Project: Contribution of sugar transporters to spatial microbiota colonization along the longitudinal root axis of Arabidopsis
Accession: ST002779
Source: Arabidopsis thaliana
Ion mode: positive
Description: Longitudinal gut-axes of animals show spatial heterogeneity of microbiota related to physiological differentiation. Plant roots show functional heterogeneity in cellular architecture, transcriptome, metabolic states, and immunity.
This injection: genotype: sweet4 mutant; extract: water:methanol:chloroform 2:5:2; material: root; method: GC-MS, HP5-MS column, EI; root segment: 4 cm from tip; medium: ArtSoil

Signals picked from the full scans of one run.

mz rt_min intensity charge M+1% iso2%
180.0 5.14 1.4e3 - - -
119.0 5.14 9.7e3 - - -
160.0 5.14 8.3e3 - - -
87.1 5.14 6.8e3 - - -
116.0 5.14 5.2e3 - - -
144.0 5.14 4.2e3 - - -
161.0 5.14 3.2e3 - - -
102.0 5.15 5.4e3 - - -
100.0 5.16 8.8e3 - - -
64.9 5.16 2.8e3 - - -
114.0 5.16 2.3e3 - - -
158.0 5.16 1.5e3 - - -
80.9 5.16 8.5e3 - - -
99.0 5.16 6.4e3 - - -
141.0 5.16 6.1e3 - - -
157.0 5.16 5.0e3 - - -
158.9 5.16 2.1e3 - - -
208.0 5.16 1.2e4 1 19 10
132.0 5.16 9.9e3 - - -
117.0 5.16 7.6e3 - - -
115.0 5.16 6.8e3 - - -
121.0 5.16 5.8e3 - - -
96.9 5.16 4.2e3 - - -
139.0 5.16 3.7e3 - - -
109.0 5.16 3.0e3 - - -
237.0 5.16 2.7e3 1 16 12
120.0 5.16 2.1e3 - - -
123.0 5.16 2.4e3 - - -
124.9 5.16 1.5e3 - - -
98.1 5.17 5.5e3 - - -
89.0 5.20 1.0e4 - - -
142.1 5.22 2.1e3 - - -
221.0 5.22 3.2e3 1 18 -
235.0 5.22 1.8e3 - - -
145.1 5.23 1.4e3 - - -
173.0 5.26 3.2e3 - - -
133.0 5.28 1.2e4 - - -
178.0 5.28 1.8e3 - - -
105.0 5.28 6.6e3 - - -
106.0 5.28 7.0e3 - - -
189.0 5.33 9.3e3 1 20 -
159.1 5.33 1.2e4 - - -
129.1 5.34 2.6e3 - - -
220.0 5.34 4.2e3 - - -
228.1 5.34 3.5e3 - - -
160.0 5.34 3.0e3 - - -
112.0 5.35 9.0e3 - - -
97.0 5.35 7.7e3 - - -
61.0 5.35 6.9e3 - - -
116.0 5.35 5.5e3 - - -
198.0 5.35 5.5e3 - - -
92.0 5.35 5.4e3 - - -
62.0 5.35 3.6e3 - - -
170.0 5.37 2.0e3 - - -
123.0 5.38 1.1e4 - - -
216.0 5.38 1.0e4 1 18 8
125.0 5.38 1.0e4 - - -
137.0 5.38 8.9e3 - - -
117.0 5.38 6.6e3 - - -
96.0 5.38 6.5e3 - - -
87.0 5.38 6.2e3 - - -
231.1 5.38 5.2e3 1 15 -
124.0 5.38 4.9e3 - - -
102.0 5.38 3.3e3 - - -
181.0 5.38 2.7e3 - - -
83.0 5.38 2.6e3 - - -
156.0 5.38 8.9e3 - - -
111.0 5.38 2.8e3 - - -
114.0 5.38 1.8e3 - - -
95.0 5.38 1.8e3 - - -
228.0 5.39 2.6e3 - - -
66.9 5.39 4.0e3 - - -
115.0 5.40 4.4e3 - - -
101.0 5.40 4.3e3 - - -
129.0 5.40 1.4e3 - - -
249.0 5.41 9.0e3 1 26 -
251.0 5.41 4.8e3 1 22 16
161.0 5.41 1.3e3 - - -
205.0 5.41 1.2e4 1 24 -
189.0 5.41 5.1e3 - - -
177.0 5.41 2.8e3 - - -
178.9 5.41 1.9e3 - - -
234.9 5.41 1.6e3 - - -
162.9 5.41 1.4e3 - - -
95.0 5.41 1.4e3 - - -
175.0 5.42 6.8e3 - - -
159.1 5.42 6.1e3 - - -
262.1 5.42 5.8e3 - - -
176.0 5.42 1.7e3 - - -
174.0 5.42 1.6e3 - - -
160.0 5.43 7.6e3 - - -
140.0 5.43 2.6e3 - - -
61.0 5.46 4.9e3 - - -
216.0 5.46 9.2e3 1 17 7
93.0 5.46 5.7e3 1 14 -
198.0 5.46 1.6e3 - - -
89.0 5.48 9.6e3 - - -
119.1 5.48 4.8e3 - - -
243.0 5.51 2.1e3 - - -
121.0 5.51 4.3e3 1 12 -
137.9 5.51 2.7e3 - - -
120.0 5.51 1.8e3 - - -
84.1 5.52 1.1e4 - - -
99.1 5.52 8.1e3 - - -
98.1 5.52 6.3e3 - - -
112.1 5.52 3.5e3 - - -
142.1 5.52 8.1e3 - - -
146.1 5.53 4.2e3 - - -
168.9 5.53 1.4e3 - - -
170.0 5.53 5.0e3 1 19 8
235.0 5.53 4.7e3 1 19 16
125.0 5.53 2.9e3 - - -
111.0 5.53 2.5e3 - - -
161.0 5.54 1.9e3 - - -
117.0 5.55 1.1e4 - - -
89.0 5.56 5.9e3 - - -
128.0 5.59 8.6e3 - - -
209.0 5.59 1.4e3 - - -
251.0 5.59 1.7e3 1 28 -
146.1 5.59 4.3e3 - - -
95.0 5.61 1.5e3 - - -
192.9 5.64 1.9e3 - - -
265.0 5.64 4.0e3 1 30 29
157.0 5.64 3.2e3 1 14 -
129.1 5.64 2.9e3 - - -
248.9 5.64 2.7e3 - - -
176.0 5.64 1.6e3 - - -
250.9 5.64 1.4e3 - - -
146.1 5.66 3.8e3 - - -
82.0 5.67 1.9e3 - - -
84.1 5.67 9.1e3 - - -
98.1 5.67 5.1e3 - - -
83.1 5.67 3.1e3 - - -
99.0 5.67 2.9e3 - - -
156.1 5.67 1.3e3 - - -
66.9 5.67 2.3e3 - - -
89.0 5.68 9.1e3 - - -
104.0 5.68 1.0e4 - - -
119.0 5.68 6.2e3 - - -
204.0 5.68 2.5e3 - - -
160.0 5.73 8.3e3 1 15 13
84.1 5.73 6.5e3 - - -
188.0 5.73 3.1e3 - - -
99.1 5.73 4.2e3 - - -
166.0 5.75 1.7e3 - - -
155.0 5.75 1.1e4 - - -
163.0 5.75 1.0e4 1 15 11
133.0 5.75 9.3e3 - - -
220.1 5.75 7.9e3 1 27 11
212.0 5.75 6.4e3 1 17 12
137.0 5.75 6.4e3 - - -
274.0 5.75 6.1e3 1 19 14
117.0 5.75 4.9e3 - - -
208.0 5.75 2.5e3 - - -
138.0 5.75 2.0e3 - - -
217.0 5.75 1.8e3 - - -
299.0 5.75 1.5e3 1 32 -
156.9 5.75 1.4e3 - - -
122.9 5.75 1.4e3 - - -
209.0 5.75 1.3e3 - - -
151.0 5.75 2.6e3 - - -
156.0 5.75 2.4e3 - - -
141.0 5.75 1.5e3 - - -
112.1 5.76 7.6e3 - - -
113.1 5.76 1.2e4 1 13 -
218.0 5.77 1.7e3 - - -
129.0 5.78 4.8e3 - - -
111.0 5.78 1.7e3 - - -
99.1 5.81 6.4e3 - - -
98.1 5.81 5.0e3 - - -
87.0 5.81 4.2e3 - - -
83.0 5.81 2.9e3 - - -
116.0 5.81 1.7e3 - - -
89.0 5.84 2.8e3 - - -
163.0 5.84 2.7e3 - - -
250.9 5.84 3.4e3 1 9 9
155.0 5.85 1.7e3 - - -
136.0 5.86 8.8e3 1 14 4
150.1 5.86 6.0e3 - - -
151.1 5.86 3.1e3 - - -
157.0 5.86 1.3e3 - - -
175.1 5.87 4.6e3 1 22 -
160.0 5.87 1.7e3 - - -
219.1 5.88 2.9e3 - - -
115.0 5.88 3.5e3 - - -
174.0 5.90 2.3e3 - - -
262.1 5.90 1.9e3 1 23 -
241.0 5.94 3.8e3 1 18 -
197.0 5.94 4.2e3 1 18 -
120.0 5.94 3.2e3 - - -
122.0 5.95 1.2e4 1 13 11
136.0 5.95 7.1e3 - - -
97.0 5.95 4.6e3 - - -
92.0 5.95 2.1e3 - - -
95.0 5.95 1.9e3 - - -
65.0 5.95 1.7e3 - - -
137.9 5.95 1.7e3 - - -
82.0 5.95 1.4e3 - - -
83.0 5.95 2.8e3 - - -
137.0 5.95 2.8e3 - - -
96.0 5.95 2.1e3 - - -
181.1 5.95 5.3e3 1 13 -
112.1 5.96 3.2e3 - - -
146.1 5.96 3.2e3 - - -
279.1 5.97 8.6e3 - - -
193.0 5.97 4.7e3 - - -
247.0 5.97 4.4e3 - - -
189.0 5.97 3.6e3 - - -
265.0 5.97 3.4e3 1 31 18
280.0 5.97 3.0e3 - - -
176.9 5.97 2.5e3 - - -
281.0 5.97 2.2e3 1 32 -
205.0 5.97 2.2e3 - - -
248.9 5.97 1.7e3 1 24 -
211.0 5.97 1.5e3 - - -
175.0 5.97 1.4e3 - - -
248.0 5.97 1.3e3 - - -
263.0 5.98 3.1e3 - - -
154.0 5.99 4.9e3 - - -
155.0 5.99 3.1e3 - - -
113.1 6.00 5.1e3 - - -
97.0 6.00 4.0e3 - - -
87.0 6.00 3.2e3 - - -
170.1 6.00 1.6e3 - - -
111.0 6.00 1.6e3 - - -
115.0 6.00 4.8e3 - - -
171.1 6.00 4.0e3 1 18 25
146.1 6.02 3.5e3 - - -
217.0 6.02 1.3e3 - - -
157.0 6.05 2.2e3 1 14 -
174.0 6.09 5.4e3 1 16 -
228.0 6.10 5.9e3 1 17 -
95.0 6.11 2.1e3 - - -
129.0 6.11 1.4e3 - - -
97.0 6.11 5.0e3 - - -
128.1 6.11 5.0e3 - - -
146.1 6.11 3.0e3 - - -
98.1 6.13 5.5e3 - - -
68.1 6.14 1.8e3 - - -
166.0 6.14 5.2e3 1 21 -
155.1 6.14 1.5e3 - - -
99.1 6.14 6.6e3 - - -
83.1 6.14 3.3e3 - - -
170.1 6.14 2.9e3 - - -
174.1 6.16 9.4e3 - - -
175.0 6.16 2.8e3 - - -
133.0 6.17 7.8e3 - - -
112.1 6.17 6.4e3 - - -
140.9 6.17 1.5e3 - - -
189.0 6.17 8.2e3 1 22 -
193.0 6.17 7.9e3 1 21 12
247.0 6.17 7.0e3 1 27 -
263.0 6.17 5.4e3 1 26 -
177.0 6.17 5.2e3 1 21 21
265.0 6.17 4.9e3 1 25 16
140.0 6.17 4.1e3 - - -
205.0 6.17 3.3e3 - - -
203.0 6.17 2.2e3 - - -
162.9 6.17 1.8e3 - - -
176.0 6.17 1.5e3 - - -
96.0 6.17 2.4e3 - - -
248.9 6.17 2.3e3 - - -
211.0 6.17 2.1e3 - - -
124.0 6.17 1.8e3 - - -
164.9 6.17 1.3e3 - - -
103.9 6.18 2.8e3 - - -
187.1 6.19 4.9e3 1 15 -
145.0 6.19 2.5e3 - - -
256.0 6.19 1.8e3 1 24 -
198.0 6.19 1.5e3 - - -
259.0 6.19 3.1e3 1 22 -
212.0 6.19 1.4e3 - - -
304.0 6.19 2.3e3 1 26 -
137.9 6.19 1.5e3 - - -
84.1 6.21 5.6e3 - - -
99.1 6.21 2.8e3 - - -
170.1 6.21 1.3e3 - - -
113.1 6.21 4.8e3 - - -
66.9 6.22 3.0e3 - - -
115.0 6.22 2.9e3 - - -
234.0 6.22 1.9e3 1 17 -
177.0 6.22 1.6e3 1 21 -
203.0 6.22 1.6e3 - - -
88.0 6.22 1.0e4 - - -
100.0 6.22 3.2e3 - - -
61.0 6.22 3.2e3 - - -
87.0 6.22 3.2e3 - - -
150.0 6.22 2.7e3 - - -
88.9 6.22 2.5e3 - - -
155.0 6.22 1.7e3 - - -
153.0 6.22 1.6e3 - - -
101.0 6.22 3.9e3 - - -
102.0 6.22 3.6e3 - - -
175.0 6.22 2.2e3 - - -
129.0 6.23 3.6e3 - - -
228.0 6.23 6.0e3 1 16 14
174.1 6.28 8.2e3 1 21 -
285.0 6.28 2.2e3 1 19 -
189.0 6.28 1.4e3 - - -
221.0 6.29 3.4e3 1 22 19
251.0 6.30 2.8e3 1 14 -
197.0 6.30 2.3e3 1 21 -
146.1 6.31 2.9e3 - - -
129.0 6.32 3.9e3 - - -
83.1 6.32 2.1e3 - - -
117.0 6.32 1.2e4 - - -
132.0 6.32 6.1e3 - - -
145.0 6.32 2.4e3 - - -
116.0 6.32 1.5e3 - - -
105.0 6.35 5.2e3 - - -
120.0 6.36 1.9e3 - - -
150.0 6.37 2.3e3 - - -
95.0 6.37 1.6e3 - - -
133.0 6.37 1.1e4 - - -
161.1 6.37 7.8e3 1 18 13
81.0 6.37 3.4e3 - - -
190.0 6.37 1.3e3 - - -
207.0 6.39 1.0e4 1 20 23
281.0 6.39 3.8e3 1 31 16
193.0 6.39 3.1e3 1 21 16
237.0 6.39 2.5e3 - - -
238.0 6.39 1.3e3 - - -
123.9 6.42 2.1e3 - - -
258.0 6.42 1.8e3 - - -
217.0 6.42 1.3e3 - - -
173.1 6.44 4.4e3 1 15 -
129.0 6.45 3.3e3 - - -
99.0 6.46 1.7e3 - - -
159.0 6.46 1.4e3 - - -
201.1 6.46 1.0e4 1 18 9
117.0 6.46 6.3e3 - - -
145.0 6.46 6.2e3 - - -
160.1 6.46 6.2e3 1 14 9
98.1 6.46 3.8e3 - - -
83.1 6.46 3.5e3 - - -
144.0 6.46 3.3e3 - - -
109.0 6.46 1.3e3 - - -
146.0 6.47 2.8e3 - - -
154.0 6.51 4.9e3 1 18 -
191.0 6.52 2.4e3 1 22 -
144.0 6.52 1.3e3 - - -
170.0 6.52 9.6e3 1 13 6
120.0 6.52 3.1e3 - - -
288.0 6.52 1.6e3 1 30 -
217.0 6.53 6.6e3 1 21 14
102.0 6.53 2.3e3 - - -
144.0 6.57 1.5e3 - - -
173.1 6.57 3.4e3 1 20 -
187.1 6.62 5.4e3 1 19 -
198.0 6.62 3.6e3 - - -
280.0 6.62 3.0e3 - - -
296.0 6.62 2.4e3 1 15 -
109.1 6.62 4.8e3 - - -
144.0 6.62 2.0e3 - - -
159.1 6.63 1.0e4 - - -
145.0 6.63 9.9e3 - - -
117.0 6.63 9.7e3 - - -
129.0 6.63 7.9e3 - - -
115.1 6.63 6.5e3 - - -
143.0 6.63 5.6e3 - - -
160.0 6.63 5.0e3 - - -
111.1 6.63 4.1e3 - - -
67.0 6.63 3.3e3 - - -
173.0 6.63 3.1e3 - - -
146.1 6.63 2.9e3 - - -
95.0 6.63 2.2e3 - - -
84.1 6.63 1.1e4 - - -
99.1 6.63 4.3e3 - - -
98.1 6.63 3.0e3 - - -
112.1 6.64 3.6e3 - - -
170.1 6.64 1.8e3 - - -
68.1 6.64 1.4e3 - - -
136.0 6.65 2.2e3 - - -
274.0 6.67 2.1e3 1 24 -
151.0 6.67 6.7e3 - - -
151.9 6.67 2.6e3 - - -
89.0 6.68 4.1e3 - - -
112.1 6.68 4.0e3 - - -
61.0 6.68 3.2e3 - - -
83.1 6.68 3.1e3 - - -
101.0 6.68 1.8e3 - - -
111.1 6.68 2.5e3 - - -
89.8 6.68 1.3e3 - - -
82.0 6.69 1.3e3 - - -
190.1 6.69 5.0e3 - - -
100.0 6.69 3.4e3 - - -
218.0 6.69 3.0e3 1 25 -
113.1 6.69 2.8e3 - - -
128.0 6.69 2.0e3 - - -
191.0 6.69 1.8e3 - - -
94.1 6.69 1.5e3 - - -
85.1 6.70 8.7e3 - - -
84.0 6.70 3.6e3 - - -
114.0 6.70 1.4e3 - - -
204.0 6.70 5.7e3 1 22 9
217.0 6.75 2.0e3 - - -
71.1 6.78 5.9e3 - - -
85.1 6.78 3.7e3 - - -
155.0 6.79 7.0e3 1 14 6
214.0 6.83 2.8e3 1 22 -
